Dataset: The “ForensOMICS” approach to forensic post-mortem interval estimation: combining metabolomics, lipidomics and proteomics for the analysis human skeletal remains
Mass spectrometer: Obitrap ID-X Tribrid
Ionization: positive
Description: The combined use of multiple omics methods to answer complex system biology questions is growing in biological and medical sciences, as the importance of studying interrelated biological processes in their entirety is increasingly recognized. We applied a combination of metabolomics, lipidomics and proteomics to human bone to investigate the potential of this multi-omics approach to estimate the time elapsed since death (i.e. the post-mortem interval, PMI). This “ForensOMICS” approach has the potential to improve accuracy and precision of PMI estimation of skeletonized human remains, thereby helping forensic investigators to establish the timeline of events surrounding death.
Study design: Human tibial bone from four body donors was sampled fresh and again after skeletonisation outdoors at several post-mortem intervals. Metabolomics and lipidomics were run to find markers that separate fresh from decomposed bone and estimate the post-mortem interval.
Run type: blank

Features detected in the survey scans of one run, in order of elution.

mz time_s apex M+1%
945.651 249 2.4e5 50
783.562 249 2.4e5 -
877.664 249 2.4e5 -
805.573 249 2.3e5 51
642.479 249 2.3e5 -
989.677 249 2.3e5 -
968.165 249 2.2e5 -
1141.822 249 2.1e5 -
686.505 249 2.1e5 -
568.442 249 2.1e5 -
1228.870 249 2.1e5 59
752.516 249 2.0e5 -
727.527 249 2.0e5 -
630.475 249 1.9e5 -
666.467 249 1.9e5 -
531.387 249 1.9e5 -
441.330 249 1.9e5 -
848.630 249 1.8e5 -
1185.846 249 1.8e5 -
909.622 249 1.8e5 -
1126.828 249 1.7e5 -
598.488 251 4.0e5 -
865.595 251 2.9e5 -
1053.768 251 1.9e5 -
739.536 251 2.4e5 -
492.866 251 2.1e5 -
822.573 252 2.7e5 -
713.009 252 2.5e5 -
757.035 252 2.4e5 -
948.719 254 5.4e5 -
761.547 254 2.9e5 69
666.131 254 2.6e5 -
651.790 254 1.8e5 -
656.531 254 1.7e5 -
622.440 254 3.4e5 -
781.187 255 2.8e5 -
598.086 255 2.8e5 -
392.374 255 2.3e5 -
665.797 255 2.1e5 -
564.072 255 1.7e5 -
514.377 256 2.4e5 -
781.229 256 3.0e5 -
844.084 257 5.3e5 -
803.243 257 5.3e5 -
519.139 257 3.3e5 -
627.102 257 2.5e5 -
594.947 257 2.5e5 -
1169.852 257 2.2e5 45
835.619 257 2.1e5 -
528.437 257 2.0e5 -
967.663 257 1.8e5 -
800.560 257 3.3e5 -
888.111 257 2.4e5 -
470.852 257 2.1e5 -
552.484 257 2.1e5 -
467.414 259 2.2e5 -
762.051 259 1.8e5 -
651.485 259 1.8e5 -
509.699 262 2.3e5 -
638.973 262 3.6e5 -
793.064 262 2.9e5 -
902.628 262 2.4e5 -
673.998 262 1.9e5 -
578.747 262 1.8e5 -
672.526 262 5.2e5 -
1168.849 262 5.2e5 -
778.547 262 4.6e5 -
1212.874 262 4.3e5 -
1008.739 262 3.5e5 59
1125.826 262 3.4e5 -
993.748 262 3.3e5 -
612.760 262 3.0e5 -
423.388 262 3.0e5 -
923.637 262 2.9e5 -
805.573 262 2.8e5 67
1184.845 262 2.7e5 -
739.537 262 2.7e5 -
629.502 262 2.7e5 -
1096.792 262 2.6e5 78
888.111 262 2.3e5 -
717.555 262 2.1e5 -
866.599 262 2.0e5 -
877.665 262 2.0e5 -
572.463 262 1.9e5 -
718.025 262 1.9e5 83
931.636 262 1.8e5 -
783.562 262 1.7e5 -
752.516 262 1.7e5 -
642.515 263 2.7e5 32
695.510 263 2.4e5 86
740.038 265 2.0e5 -
595.137 266 1.7e5 -
909.621 268 1.9e5 -
554.463 268 5.3e5 37
717.522 268 4.9e5 -
464.374 268 3.8e5 -
480.390 268 3.3e5 -
1081.801 268 3.0e5 -
423.389 268 3.0e5 -
817.643 268 2.9e5 -
